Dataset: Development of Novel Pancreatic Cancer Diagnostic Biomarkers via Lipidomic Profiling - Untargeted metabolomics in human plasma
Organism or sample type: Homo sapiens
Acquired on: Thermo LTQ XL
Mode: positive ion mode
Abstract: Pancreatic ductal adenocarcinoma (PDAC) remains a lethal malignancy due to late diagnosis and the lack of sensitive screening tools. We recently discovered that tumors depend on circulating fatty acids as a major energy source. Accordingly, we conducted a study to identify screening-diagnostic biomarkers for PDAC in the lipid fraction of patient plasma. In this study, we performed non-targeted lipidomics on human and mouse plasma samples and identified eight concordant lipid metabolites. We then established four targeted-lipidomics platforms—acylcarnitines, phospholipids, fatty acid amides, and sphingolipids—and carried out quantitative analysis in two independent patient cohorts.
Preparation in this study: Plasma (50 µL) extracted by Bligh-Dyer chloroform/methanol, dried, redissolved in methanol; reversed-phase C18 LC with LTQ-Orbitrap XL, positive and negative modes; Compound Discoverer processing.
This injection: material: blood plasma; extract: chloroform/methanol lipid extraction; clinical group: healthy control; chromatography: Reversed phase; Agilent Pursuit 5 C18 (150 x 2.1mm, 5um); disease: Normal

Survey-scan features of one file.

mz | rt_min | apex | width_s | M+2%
185.116 | 0.06 | 4.0e5 | 3 | -
191.022 | 0.27 | 4.5e5 | 29 | -
121.121 | 0.56 | 3.8e7 | 33 | -
205.085 | 0.81 | 5.0e5 | 56 | -
121.121 | 1.02 | 4.1e7 | 10 | -
62.068 | 1.02 | 5.0e5 | 3 | -
199.168 | 1.03 | 5.0e5 | 38 | -
185.116 | 1.03 | 4.1e5 | 2 | -
138.906 | 1.07 | 1.2e6 | 4 | -
162.112 | 1.08 | 2.5e6 | 3 | -
144.101 | 1.08 | 1.1e6 | 2 | -
203.052 | 1.09 | 1.0e7 | 12 | -
80.947 | 1.09 | 2.0e6 | 7 | -
114.066 | 1.09 | 1.8e6 | 13 | -
96.921 | 1.09 | 9.4e5 | 4 | -
116.070 | 1.11 | 1.7e6 | 12 | -
166.085 | 1.15 | 1.5e6 | 7 | -
216.922 | 1.16 | 1.4e6 | 4 | -
281.171 | 1.16 | 2.9e6 | 18 | -
136.047 | 1.16 | 1.3e6 | 8 | -
219.025 | 1.21 | 3.7e6 | 13 | -
140.067 | 1.21 | 1.9e6 | 10 | -
83.046 | 1.23 | 7.5e6 | 14 | -
90.976 | 1.23 | 3.8e6 | 11 | -
226.950 | 1.23 | 2.9e6 | 8 | -
301.140 | 1.23 | 2.8e6 | 19 | -
106.950 | 1.23 | 1.2e6 | 7 | -
158.963 | 1.24 | 3.3e6 | 10 | -
157.083 | 1.24 | 1.8e6 | 19 | -
242.924 | 1.24 | 1.5e6 | 6 | -
118.086 | 1.25 | 4.0e6 | 17 | -
414.214 | 1.31 | 1.6e6 | 9 | -
132.101 | 1.32 | 1.1e7 | 17 | -
166.085 | 1.32 | 2.9e6 | 9 | -
205.096 | 1.32 | 1.5e6 | 5 | -
245.135 | 1.35 | 2.3e6 | 2 | -
145.016 | 1.37 | 1.5e6 | 91 | -
205.074 | 1.38 | 1.5e6 | 90 | -
135.101 | 1.47 | 8.2e5 | 6 | -
163.132 | 1.48 | 1.3e6 | 2 | -
229.140 | 1.48 | 5.7e6 | 5 | -
224.184 | 1.48 | 1.9e6 | 5 | -
207.158 | 1.49 | 5.5e6 | 5 | -
359.202 | 1.54 | 2.2e6 | 5 | -
391.228 | 1.54 | 1.8e6 | 4 | -
405.244 | 1.64 | 1.0e6 | 3 | -
394.287 | 1.71 | 5.7e6 | 13 | -
79.075 | 1.71 | 4.1e6 | 113 | -
122.125 | 1.71 | 2.7e6 | 160 | -
398.239 | 1.73 | 1.0e7 | 33 | -
61.064 | 1.73 | 1.0e7 | 136 | -
376.258 | 1.74 | 4.5e7 | 8 | 2
393.284 | 1.74 | 2.4e7 | 16 | -
121.122 | 1.75 | 3.9e7 | 53 | -
103.111 | 1.75 | 1.9e7 | 160 | -
135.101 | 1.93 | 1.3e6 | 102 | -
286.142 | 1.96 | 4.0e6 | 9 | -
83.046 | 2.02 | 6.1e5 | 20 | -
189.096 | 2.05 | 5.1e5 | 12 | -
316.247 | 2.08 | 7.0e5 | 7 | -
260.236 | 2.27 | 3.6e6 | 8 | -
358.199 | 2.29 | 5.6e5 | 4 | -
121.121 | 2.35 | 3.2e7 | 13 | -
157.083 | 2.40 | 8.9e5 | 59 | -
83.046 | 2.44 | 5.2e5 | 11 | -
199.168 | 2.48 | 6.7e5 | 44 | -
121.122 | 2.63 | 3.3e7 | 98 | -
235.168 | 2.67 | 8.4e5 | 4 | -
274.273 | 2.67 | 7.1e5 | 4 | -
280.161 | 2.71 | 7.6e5 | 29 | -
288.288 | 2.81 | 4.1e6 | 9 | -
313.142 | 2.88 | 1.4e6 | 5 | -
259.189 | 2.91 | 2.0e7 | 7 | -
281.171 | 2.91 | 8.1e6 | 7 | -
276.216 | 2.91 | 1.8e6 | 6 | -
185.116 | 2.91 | 1.5e6 | 7 | -
260.236 | 2.95 | 3.9e6 | 6 | -
279.158 | 2.96 | 1.1e7 | 8 | -
301.140 | 2.96 | 6.1e6 | 8 | -
205.085 | 2.96 | 3.2e6 | 7 | -
149.023 | 2.96 | 2.4e6 | 9 | -
205.074 | 3.00 | 8.9e5 | 3 | -
415.291 | 3.07 | 1.9e6 | 6 | -
393.310 | 3.08 | 2.7e7 | 6 | -
288.288 | 3.11 | 2.8e6 | 7 | -
290.283 | 3.15 | 4.6e6 | 9 | -
352.305 | 3.21 | 1.1e6 | 3 | -
280.161 | 3.21 | 9.8e5 | 5 | -
111.116 | 3.29 | 5.5e6 | 5 | -
199.168 | 3.29 | 2.4e7 | 6 | -
287.220 | 3.29 | 1.9e7 | 6 | -
309.202 | 3.29 | 1.6e7 | 6 | -
304.247 | 3.29 | 1.3e7 | 6 | -
135.101 | 3.33 | 1.0e6 | 51 | -
247.225 | 3.35 | 1.2e6 | 3 | -
269.207 | 3.35 | 8.1e5 | 2 | -
280.161 | 3.39 | 9.2e5 | 21 | -
329.257 | 3.40 | 9.0e5 | 3 | -
260.192 | 3.40 | 6.3e5 | 32 | -
157.083 | 3.40 | 5.4e5 | 7 | -
